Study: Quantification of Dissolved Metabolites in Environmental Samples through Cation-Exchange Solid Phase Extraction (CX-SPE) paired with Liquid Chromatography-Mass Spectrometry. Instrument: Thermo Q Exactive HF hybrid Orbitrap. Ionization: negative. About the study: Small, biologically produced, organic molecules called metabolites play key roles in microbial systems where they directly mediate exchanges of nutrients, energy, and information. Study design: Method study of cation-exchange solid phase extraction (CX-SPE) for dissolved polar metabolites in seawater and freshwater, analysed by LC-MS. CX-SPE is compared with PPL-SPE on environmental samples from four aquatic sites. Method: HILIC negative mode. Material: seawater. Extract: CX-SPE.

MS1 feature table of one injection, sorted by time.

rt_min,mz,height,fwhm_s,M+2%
16.57,416.842,3.5e4,33,-
16.59,110.939,1.1e5,25,-
16.59,360.889,5.5e4,18,-
16.60,159.030,7.1e4,12,-
16.60,149.035,4.3e4,32,-
16.60,172.070,3.9e4,15,-
16.60,182.047,3.7e4,35,-
16.62,173.046,1.3e5,30,-
16.62,228.089,8.0e4,10,-
16.62,169.051,6.0e4,10,-
16.62,115.029,4.9e4,21,-
16.62,94.040,4.4e4,40,-
16.62,218.105,3.5e4,23,-
16.63,61.017,1.1e5,10,-
16.63,76.987,8.9e4,21,-
16.63,199.073,5.6e4,10,-
16.63,154.061,5.3e4,32,-
16.63,129.018,3.5e4,20,-
16.67,111.008,3.6e4,99,-
16.68,212.133,7.0e4,19,-
16.68,312.012,6.5e4,81,-
16.68,207.088,4.0e4,40,-
16.68,286.891,4.0e4,22,-
16.70,202.073,1.4e5,36,-
16.70,133.040,1.1e5,10,-
16.70,120.019,8.7e4,33,-
16.70,191.057,7.8e4,34,-
16.70,200.057,5.9e4,8,-
16.70,240.089,4.7e4,25,-
16.70,137.054,4.2e4,24,-
16.72,108.019,2.3e5,33,-
16.72,65.997,2.0e5,36,-
16.72,104.024,5.6e4,16,-
16.72,141.030,4.4e4,8,-
16.72,220.084,4.1e4,9,-
16.72,339.904,3.6e4,26,-
16.73,110.071,4.1e4,21,-
16.77,298.914,5.3e4,80,-
16.77,131.993,3.7e4,13,-
16.78,61.002,1.7e5,9,-
16.78,198.954,9.9e4,157,-
16.81,61.027,6.8e4,12,-
16.81,98.964,3.6e4,34,-
16.90,107.037,4.1e4,10,-
16.91,61.001,1.7e5,5,-
16.95,124.001,3.8e4,102,-
16.96,125.899,5.8e4,20,-
16.99,61.003,7.4e4,12,-
17.01,146.054,5.6e4,27,-
17.03,212.130,7.3e4,36,-
17.03,377.983,3.7e4,35,-
17.03,182.047,3.6e4,37,-
17.03,181.073,3.6e4,8,-
17.04,76.003,7.5e4,6,-
17.04,168.077,4.0e4,121,-
17.04,224.094,4.0e4,32,-
17.06,121.040,1.9e5,20,-
17.08,149.046,1.8e5,18,-
17.08,227.105,6.4e4,21,-
17.08,187.097,4.5e4,17,-
17.08,99.008,4.3e4,6,-
17.08,172.070,4.1e4,10,-
17.08,123.030,4.0e4,37,-
17.08,126.019,4.0e4,27,-
17.08,61.008,3.7e4,7,-
17.09,116.933,5.4e4,29,-
17.11,61.001,2.4e5,6,-
17.11,139.975,4.0e4,32,-
17.13,212.134,5.3e4,7,-
17.13,137.054,4.0e4,30,-
17.13,169.834,3.9e4,17,-
17.14,141.000,1.4e5,22,-
17.16,110.939,7.1e4,24,-
17.16,93.045,4.2e4,40,-
17.16,108.044,4.0e4,8,-
17.16,82.960,3.7e4,33,-
17.16,217.072,3.6e4,19,-
17.17,157.086,3.7e4,51,-
17.19,214.081,2.6e5,11,-
17.19,239.140,6.8e4,12,-
17.19,61.036,6.2e4,34,-
17.19,216.909,3.7e4,21,-
17.21,141.000,1.7e5,135,-
17.21,117.020,6.6e4,13,-
17.21,112.003,4.1e4,6,-
17.21,112.014,3.8e4,9,-
17.21,170.027,3.8e4,25,-
17.21,339.200,3.6e4,17,-
17.22,187.097,4.0e4,21,-
17.22,178.933,3.8e4,74,-
17.24,61.997,2.4e5,6,-
17.24,94.004,9.7e4,17,-
17.24,164.065,5.1e4,12,-
17.24,232.084,4.6e4,23,-
17.24,149.035,4.3e4,15,-
17.24,190.062,4.1e4,16,-
17.24,426.861,3.6e4,37,-
17.24,152.082,3.6e4,15,-
17.24,110.071,3.5e4,16,-
17.26,108.039,9.3e4,29,-
